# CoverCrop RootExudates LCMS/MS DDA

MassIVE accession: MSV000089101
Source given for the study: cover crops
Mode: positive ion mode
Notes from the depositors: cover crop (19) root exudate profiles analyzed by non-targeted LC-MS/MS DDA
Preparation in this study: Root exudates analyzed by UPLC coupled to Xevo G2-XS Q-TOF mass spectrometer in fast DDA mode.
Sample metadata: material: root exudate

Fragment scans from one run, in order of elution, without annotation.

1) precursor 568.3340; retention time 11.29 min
> 59.0493   74
> 86.0660   100
> 202.0867   77
> 294.8688   80
> 314.2928   77
> 408.8242   89
> 414.4876   86
> 440.8517   86
> 539.3636   77
> 545.8544   89

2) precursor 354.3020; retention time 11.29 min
> 83.0862   50
> 95.0880   34
> 109.1010   37
> 135.1181   40
> 186.1541   34
> 245.2375   43
> 254.8623   72
> 255.8858   46
> 340.2132   35
> 354.3016   100

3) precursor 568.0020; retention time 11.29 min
> 158.9964   86
> 209.1571   63
> 354.2454   67
> 361.2471   69
> 431.2812   73
> 496.3330   69
> 518.8156   100
> 520.8057   71
> 550.2985   98
> 554.8879   69

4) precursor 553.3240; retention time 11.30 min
> 100.1114   41
> 279.1635   59
> 364.0132   39
> 385.1796   73
> 442.3349   58
> 449.3169   100
> 483.3347   95
> 496.3361   38
> 532.6535   47
> 535.4856   46

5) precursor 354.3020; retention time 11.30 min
> 83.0865   63
> 97.1006   91
> 109.1020   66
> 155.1424   100
> 156.9861   61
> 161.1312   80
> 219.0179   62
> 254.8710   100
> 337.2047   67
> 338.2169   84

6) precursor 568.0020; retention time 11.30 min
> 81.0766   100
> 117.0998   82
> 218.0930   42
> 359.0537   38
> 383.1945   39
> 429.2761   41
> 443.3372   38
> 488.3428   61
> 551.3737   53
> 557.4939   46

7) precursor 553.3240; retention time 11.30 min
> 103.0772   31
> 139.9887   32
> 231.0731   40
> 324.2329   25
> 385.1773   42
> 418.7118   40
> 472.6807   36
> 497.2435   48
> 519.1793   26
> 553.3160   100

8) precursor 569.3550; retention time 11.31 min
> 88.0501   48
> 89.0612   54
> 117.0944   43
> 133.0895   45
> 177.1208   100
> 352.9855   64
> 357.0510   58
> 371.2235   57
> 406.2632   52
> 443.1583   66

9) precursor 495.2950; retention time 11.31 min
> 269.0593   65
> 291.1951   55
> 346.0061   59
> 346.2446   55
> 439.3577   94
> 441.6634   55
> 445.2870   100
> 454.1669   65
> 460.3003   55
> 479.2870   61

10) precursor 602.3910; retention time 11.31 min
> 93.0355   79
> 133.0852   55
> 169.0487   55
> 341.0865   62
> 491.2877   57
> 505.3514   100
> 552.6797   55
> 561.2904   90
> 562.2671   98
> 597.6559   100

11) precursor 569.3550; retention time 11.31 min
> 329.1435   70
> 352.9969   72
> 367.1048   98
> 377.2294   76
> 398.8226   74
> 441.0671   70
> 456.1619   92
> 467.3926   76
> 538.8195   74
> 556.0419   100

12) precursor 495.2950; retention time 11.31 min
> 91.0535   41
> 129.0923   81
> 195.1022   38
> 258.2903   73
> 386.1869   45
> 437.3416   41
> 454.3796   51
> 455.2729   54
> 460.3788   55
> 495.2912   100

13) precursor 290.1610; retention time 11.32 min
> 118.0815   19
> 167.0734   14
> 193.1007   20
> 207.1183   14
> 208.1143   25
> 221.1238   14
> 246.1354   100
> 248.1493   25
> 250.1746   17
> 266.9744   33

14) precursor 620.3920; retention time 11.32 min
> 140.0816   53
> 461.0436   34
> 475.2950   37
> 492.2755   72
> 554.3565   33
> 555.8447   76
> 575.1196   81
> 575.3082   37
> 579.2714   32
> 591.3929   100

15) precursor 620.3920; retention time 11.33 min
> 66.0091   100
> 202.0861   41
> 247.1423   41
> 313.2783   60
> 349.2599   44
> 360.1753   47
> 412.2049   43
> 529.1755   43
> 591.3934   43
> 602.5311   53

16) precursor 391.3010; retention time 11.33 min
> 97.1105   61
> 109.1045   53
> 139.0707   95
> 148.1260   42
> 258.1365   74
> 263.1678   50
> 286.1924   42
> 305.1435   50
> 313.0045   50
> 350.2323   100

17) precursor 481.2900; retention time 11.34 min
> 59.0493   25
> 89.0645   22
> 175.0688   12
> 203.0777   36
> 369.1283   17
> 399.3032   13
> 405.2743   14
> 407.2407   12
> 441.3112   100
> 473.1353   12

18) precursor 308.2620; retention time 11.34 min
> 77.0450   83
> 81.0755   65
> 83.0935   99
> 95.0813   56
> 95.0903   100
> 98.9867   79
> 121.1006   85
> 184.2153   57
> 184.8834   56
> 224.1503   56

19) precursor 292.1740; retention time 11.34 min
> 220.1123   71
> 221.1207   62
> 247.0588   47
> 249.1223   71
> 249.1545   83
> 262.1254   46
> 263.1606   52
> 277.0998   100
> 277.1924   40
> 292.1717   70

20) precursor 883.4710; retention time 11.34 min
> 168.0679   2
> 277.2174   2
> 501.2533   2
> 617.2626   2
> 674.8043   3
> 692.9423   2
> 720.8219   3
> 745.2424   3
> 766.6875   3
> 883.4713   100

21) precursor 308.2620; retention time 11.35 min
> 53.0440   32
> 79.0552   32
> 81.0700   42
> 83.0863   43
> 95.0861   34
> 95.0921   100
> 109.1040   67
> 121.1012   51
> 123.0827   29
> 161.1356   39

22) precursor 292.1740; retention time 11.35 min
> 80.0635   34
> 91.0564   36
> 153.0745   36
> 195.1318   100
> 221.1183   93
> 222.1224   34
> 235.1364   37
> 250.1699   38
> 277.7075   41
> 292.1700   45

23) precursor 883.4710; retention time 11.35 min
> 247.8646   2
> 287.1532   2
> 446.1718   2
> 547.1260   2
> 612.3355   8
> 796.9104   4
> 801.9538   2
> 839.0311   2
> 841.3781   2
> 883.4681   100

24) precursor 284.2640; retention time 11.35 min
> 60.0496   8
> 71.0843   17
> 102.0913   9
> 135.0402   6
> 171.1043   7
> 172.1712   100
> 173.1787   6
> 192.0878   7
> 228.2340   69
> 255.1172   7

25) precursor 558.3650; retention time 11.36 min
> 117.0909   100
> 260.1236   36
> 359.1396   34
> 361.2256   37
> 389.2550   40
> 395.1721   45
> 477.1167   44
> 477.3163   36
> 517.3046   71
> 522.2712   33

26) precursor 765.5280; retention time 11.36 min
> 85.1014   2
> 189.0758   3
> 319.0360   3
> 362.9334   2
> 495.3065   5
> 595.3988   2
> 722.6330   3
> 737.1113   2
> 755.6462   2
> 765.5357   100

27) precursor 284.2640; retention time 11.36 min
> 71.0813   6
> 71.0873   16
> 102.1016   7
> 129.0827   8
> 172.1688   100
> 172.1767   28
> 173.1729   9
> 192.0892   8
> 228.2303   34
> 228.2435   17

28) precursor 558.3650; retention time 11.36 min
> 80.0596   44
> 117.0880   44
> 183.1856   49
> 230.1306   87
> 314.1290   87
> 352.2361   44
> 416.7694   51
> 517.3282   60
> 528.1541   100
> 558.3598   69

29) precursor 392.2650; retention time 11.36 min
> 105.0690   15
> 131.0907   19
> 140.9647   18
> 293.1843   33
> 311.2377   72
> 311.2583   100
> 330.2164   42
> 346.3102   26
> 347.2675   19
> 352.2738   33

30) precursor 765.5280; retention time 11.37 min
> 241.0203   4
> 321.1336   6
> 419.3257   4
> 521.2722   4
> 555.1129   5
> 633.4474   10
> 665.4203   4
> 692.3434   5
> 731.5698   8
> 765.5372   100

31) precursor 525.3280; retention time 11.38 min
> 113.0977   47
> 125.0633   39
> 133.0871   100
> 187.0039   26
> 256.2584   30
> 297.2739   80
> 297.2893   39
> 331.0281   28
> 341.2207   30
> 484.3202   32

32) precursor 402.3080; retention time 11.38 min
> 108.0882   41
> 221.1408   28
> 261.3209   32
> 361.2206   28
> 361.2651   27
> 361.2791   30
> 362.2538   100
> 362.3140   27
> 384.2997   39
> 385.2430   25

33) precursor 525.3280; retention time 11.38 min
> 133.0831   29
> 133.0924   32
> 195.1269   33
> 256.2650   100
> 269.2411   28
> 283.1712   41
> 297.2851   25
> 302.9145   28
> 326.3110   36
> 364.3579   39

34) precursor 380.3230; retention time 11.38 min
> 81.0666   23
> 100.1089   23
> 100.1191   19
> 109.1079   24
> 205.0888   31
> 259.1671   19
> 319.1515   21
> 325.2556   23
> 339.2299   25
> 380.3246   100

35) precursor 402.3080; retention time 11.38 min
> 89.0594   62
> 107.9710   57
> 148.0837   70
> 195.1422   87
> 205.1756   100
> 237.1490   70
> 264.1166   60
> 318.1472   72
> 321.2430   62
> 370.1725   62

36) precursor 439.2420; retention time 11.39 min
> 111.1199   6
> 175.1496   6
> 225.0824   8
> 253.0656   11
> 281.1357   11
> 284.2025   6
> 327.1423   100
> 328.1483   18
> 384.2282   8
> 439.2441   9

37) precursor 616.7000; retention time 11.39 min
> 177.1132   68
> 243.1241   47
> 329.0038   56
> 355.1737   47
> 461.8463   63
> 475.2452   55
> 504.3434   55
> 511.3813   100
> 563.3921   77
> 580.7127   60

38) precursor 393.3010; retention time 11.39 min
> 153.1357   8
> 303.7877   11
> 306.2448   16
> 307.1841   9
> 311.2523   100
> 311.2671   37
> 312.2612   33
> 352.1596   8
> 352.2785   23
> 365.2136   10

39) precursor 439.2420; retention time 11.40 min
> 225.0661   4
> 225.0797   9
> 253.0737   8
> 281.1248   7
> 281.1387   15
> 327.1426   100
> 328.1454   15
> 328.1559   5
> 383.2033   13
> 399.2332   9

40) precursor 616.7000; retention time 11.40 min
> 117.0576   54
> 252.1611   72
> 260.9292   72
> 389.2374   54
> 415.0924   61
> 415.2227   87
> 518.3186   100
> 570.4001   100
> 584.3988   87
> 599.3582   57

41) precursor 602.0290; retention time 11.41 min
> 64.9804   24
> 198.8723   18
> 250.1795   20
> 325.2839   17
> 367.1200   24
> 374.3040   23
> 388.2473   20
> 498.3175   19
> 587.3632   40
> 602.0280   100

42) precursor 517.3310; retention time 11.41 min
> 195.0211   90
> 203.0994   100
> 243.0637   97
> 307.3459   97
> 355.2715   84
> 357.1449   90
> 360.2461   81
> 411.3224   90
> 417.2477   84
> 435.2881   81

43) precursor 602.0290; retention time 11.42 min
> 123.1190   32
> 203.0650   20
> 216.1499   24
> 247.2412   20
> 474.2562   21
> 505.3574   52
> 525.4889   23
> 566.6108   20
> 569.3707   31
> 589.1213   100

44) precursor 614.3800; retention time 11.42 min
> 89.0657   49
> 121.1010   90
> 133.0811   71
> 133.0919   84
> 207.1676   80
> 259.1716   66
> 367.2895   52
> 430.2711   59
> 461.2906   100
> 532.9952   90

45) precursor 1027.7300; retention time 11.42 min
> 172.0966   68
> 595.1524   54
> 688.8971   59
> 710.3183   95
> 724.7677   70
> 956.8738   59
> 981.8325   68
> 983.1716   100
> 1012.0085   84
> 1023.5372   81

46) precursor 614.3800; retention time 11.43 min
> 89.0612   100
> 230.1480   42
> 263.1624   56
> 273.1925   34
> 286.8637   56
> 352.8164   51
> 375.1779   38
> 439.2723   72
> 533.0377   41
> 556.5779   73

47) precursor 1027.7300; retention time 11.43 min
> 664.0591   1
> 683.1209   1
> 732.6093   1
> 880.6519   1
> 890.6019   1
> 936.6552   1
> 962.3455   1
> 984.4080   1
> 1025.1217   1
> 1027.7155   100

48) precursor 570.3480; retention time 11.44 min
> 133.0806   30
> 133.0985   76
> 158.0456   45
> 241.1489   69
> 327.2101   45
> 371.2389   100
> 445.1476   40
> 498.3112   35
> 524.2963   29
> 525.3896   30

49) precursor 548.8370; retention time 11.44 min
> 177.1409   56
> 226.1268   72
> 272.0161   56
> 281.2655   100
> 296.1780   50
> 432.1598   62
> 461.9512   52
> 477.3983   64
> 486.9660   72
> 488.3653   56

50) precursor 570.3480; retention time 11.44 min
> 133.0844   76
> 133.0913   81
> 250.1859   48
> 275.1989   71
> 284.2965   78
> 285.2226   59
> 371.2258   100
> 421.9714   50
> 443.2447   53
> 526.4102   52

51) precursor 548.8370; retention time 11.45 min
> 95.0878   63
> 135.0853   100
> 233.9154   84
> 367.0604   77
> 416.2224   65
> 461.5563   91
> 469.0064   77
> 509.2057   65
> 519.3464   93
> 530.3206   84

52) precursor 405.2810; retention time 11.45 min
> 243.1783   9
> 250.1772   100
> 250.1902   16
> 251.1749   5
> 251.1882   13
> 263.1763   13
> 277.2627   8
> 358.3109   11
> 359.3138   9
> 391.2060   6

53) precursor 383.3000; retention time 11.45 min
> 55.0555   10
> 95.0926   29
> 97.1009   18
> 100.0739   13
> 109.1010   15
> 119.0844   12
> 121.1011   9
> 133.1103   10
> 156.1372   100
> 324.2670   9

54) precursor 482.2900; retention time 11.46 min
> 99.0819   45
> 133.0945   33
> 152.0830   17
> 225.0375   16
> 440.2711   23
> 441.2631   64
> 441.2815   100
> 441.2979   39
> 442.2175   28
> 442.2991   25

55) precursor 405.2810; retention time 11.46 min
> 145.0631   3
> 241.1409   4
> 250.1779   100
> 251.1846   35
> 263.1740   12
> 278.2040   4
> 278.2203   3
> 323.2676   5
> 358.3039   11
> 359.3260   4

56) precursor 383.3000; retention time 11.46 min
> 81.0690   18
> 95.0829   7
> 95.0879   20
> 97.1030   7
> 109.1021   16
> 119.0935   16
> 133.1021   19
> 135.0898   7
> 156.1392   100
> 383.2943   8

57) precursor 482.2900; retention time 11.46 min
> 133.0851   100
> 158.9733   35
> 213.1283   26
> 255.1902   67
> 425.2962   57
> 440.3198   38
> 441.2634   77
> 441.2804   43
> 441.3011   96
> 441.3144   55

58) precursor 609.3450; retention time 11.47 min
> 161.0248   28
> 228.2206   27
> 353.1242   30
> 409.2794   26
> 451.3258   32
> 463.2979   70
> 510.0901   25
> 515.3274   30
> 587.7334   100
> 601.8757   29

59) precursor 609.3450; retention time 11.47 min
> 274.9845   41
> 275.1396   27
> 447.3020   29
> 461.7650   32
> 463.3002   100
> 536.8248   32
> 565.6469   29
> 569.3093   43
> 588.0267   34
> 609.3366   84

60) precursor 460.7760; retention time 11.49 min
> 181.9566   69
> 185.0807   27
> 236.1492   34
> 287.2830   35
> 299.1782   45
> 363.3127   29
> 383.3398   100
> 397.2009   29
> 420.3081   31
> 425.9739   30
